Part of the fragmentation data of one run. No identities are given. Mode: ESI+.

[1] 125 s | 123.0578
BIG PEAKS (over 50%): 80.0526,123.0578
MID-SIZE PEAKS (15 to 50%): 78.0377
SMALL PEAKS (up to 15%): 79.0467,81.0544,95.0633,96.0510,103.9983,105.0361,106.0324

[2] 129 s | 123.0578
BIG PEAKS (over 50%): 80.0522,123.0577
MID-SIZE PEAKS (15 to 50%): 78.0383,96.0486
SMALL PEAKS (up to 15%): 106.0313

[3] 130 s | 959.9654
BIG PEAKS (over 50%): 959.9675
MID-SIZE PEAKS (15 to 50%): 357.9139,957.9996
SMALL PEAKS (up to 15%): 80.9534,112.9003,166.9537,230.9923,327.9209,329.8904,359.8426,426.8998,465.3674,467.9168,489.9320,549.0677,601.9456,615.3358,634.4202,658.5614,734.9902,815.2481,819.2160,822.0822,879.6475,919.7325,948.0529

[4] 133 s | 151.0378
BIG PEAKS (over 50%): 86.9958,105.0084,123.0174,128.0211,146.0316
MID-SIZE PEAKS (15 to 50%): 96.9914,97.0512,108.0570,118.0361
SMALL PEAKS (up to 15%): 98.9786,100.0262,104.8498,105.0443,106.0283,107.0038,107.0757,108.0820,108.9286,110.0133,114.9976,119.0217,125.0105,130.0214,132.0797,133.0359,148.0256

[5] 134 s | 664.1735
BIG PEAKS (over 50%): 142.0874,177.0344,184.1006,231.0453,437.1530,566.1981,664.1697
MID-SIZE PEAKS (15 to 50%): 113.0193,130.0364,131.0459,132.0477,136.0645,164.0224,175.0542,185.0417,243.0433,254.0672,259.1158,261.1236,293.0992,338.0216,438.1565,535.1382,567.1887
SMALL PEAKS (up to 15%): 83.0640,84.0499,101.0205,103.0503,129.1046,155.0473,158.0405,178.0396,213.1250,227.1419,491.1668,548.1861

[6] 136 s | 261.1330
BIG PEAKS (over 50%): 261.1327
SMALL PEAKS (up to 15%): 75.0580,81.0353,81.0722,83.0626,84.0479,109.1042,113.0723,117.0588,117.0742,119.0877,120.0837,129.0713,130.0769,136.9332,142.1257,147.0845,149.0658,151.0939,154.9355,156.0497,156.9782,160.1182,161.0700,174.9903,175.0283,185.0148,188.0409,190.0636,214.1404,219.1262,220.1372,232.0930,243.1153,245.9637,247.1248

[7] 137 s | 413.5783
BIG PEAKS (over 50%): 136.0652
MID-SIZE PEAKS (15 to 50%): 84.0834,86.1004,110.0757,119.0378,125.0660,141.1048,165.0935,190.9610
SMALL PEAKS (up to 15%): 79.0563,83.0565,98.0631,103.0561,121.0425,125.0012,153.0646,157.0780,172.9514,184.0779,190.0960,191.9194,201.1092,201.7806,205.0906,246.0509,248.0591,255.0934,279.0924,302.0697,318.7812,324.8555,327.0149,381.0491,397.0224,408.1785,411.1675

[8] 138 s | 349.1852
BIG PEAKS (over 50%): 349.1832
MID-SIZE PEAKS (15 to 50%): 79.0567,84.0477,118.0670,129.1026,136.0659,269.1031
SMALL PEAKS (up to 15%): 84.0830,85.0321,87.0291,91.0544,94.0692,105.0740,106.0671,110.0724,112.9977,117.0737,119.0370,120.0829,121.0151,122.0767,123.0853,129.0193,135.9244,137.0632,143.0849,147.0312,150.0618,156.0813,162.0890,180.1044,183.0966,198.0969,220.1027,227.0280,229.0762

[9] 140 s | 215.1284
BIG PEAKS (over 50%): 215.1290
MID-SIZE PEAKS (15 to 50%): 123.0832,125.1041,149.0334,195.0289
SMALL PEAKS (up to 15%): 79.0103,79.0272,79.0572,81.0729,85.0306,85.0611,91.0575,92.0497,105.0499,105.0772,117.0730,122.0360,122.9729,124.0794,125.0608,131.0201,131.0829,133.1039,135.0556,136.9413,137.0732,147.0547,181.9944,199.1044,203.0300,207.1142

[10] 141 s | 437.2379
BIG PEAKS (over 50%): 76.0249
MID-SIZE PEAKS (15 to 50%): 84.0478,84.0826,95.0917,97.0693,119.0876,121.0692,125.0022,136.0750,142.0357,153.0683,162.0248,179.0473,184.0760,289.1197,437.2414
SMALL PEAKS (up to 15%): 77.0258,85.0317,86.0054,86.9909,104.1107,114.0425,126.0665,128.0691,143.0749,159.0846,178.1220,183.0825,185.0824,188.0952,204.1088,261.1401,267.1282,271.1222,361.1460,435.2289

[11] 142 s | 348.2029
BIG PEAKS (over 50%): 123.0829,185.0819
MID-SIZE PEAKS (15 to 50%): 79.0584,81.0723,91.0579,93.0759,95.0889,97.0686,98.0679,103.0573,109.0681,110.0728,110.0971,111.0832,127.0778,131.0716,135.0872,137.0562,141.0932,151.0604,163.1243,180.1427,193.0951,203.0940,206.1322,228.2112,244.1069,331.1728
SMALL PEAKS (up to 15%): 85.0308,117.0744,133.1029,164.0337,204.0271,236.1089,251.1061,315.1790

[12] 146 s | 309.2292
BIG PEAKS (over 50%): 85.0318
MID-SIZE PEAKS (15 to 50%): 79.0585,81.0721,93.0715,123.0851,137.0486,144.1013,163.0649
SMALL PEAKS (up to 15%): 80.0582,82.0743,84.0831,91.0558,92.0551,97.0677,105.0472,105.0732,107.0514,107.0932,108.0465,121.1074,124.0548,125.0033,128.0692,136.0172,139.0796,141.0497,147.0444,153.0446,159.0775,160.1165,171.1178,191.0740,197.0942,217.1064,232.1030,251.1279

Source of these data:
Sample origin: Mus musculus
Instrument: maXis
Study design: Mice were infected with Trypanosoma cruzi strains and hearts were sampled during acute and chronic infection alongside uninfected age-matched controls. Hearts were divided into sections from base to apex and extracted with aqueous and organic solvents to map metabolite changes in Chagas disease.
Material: heart tissue
Health: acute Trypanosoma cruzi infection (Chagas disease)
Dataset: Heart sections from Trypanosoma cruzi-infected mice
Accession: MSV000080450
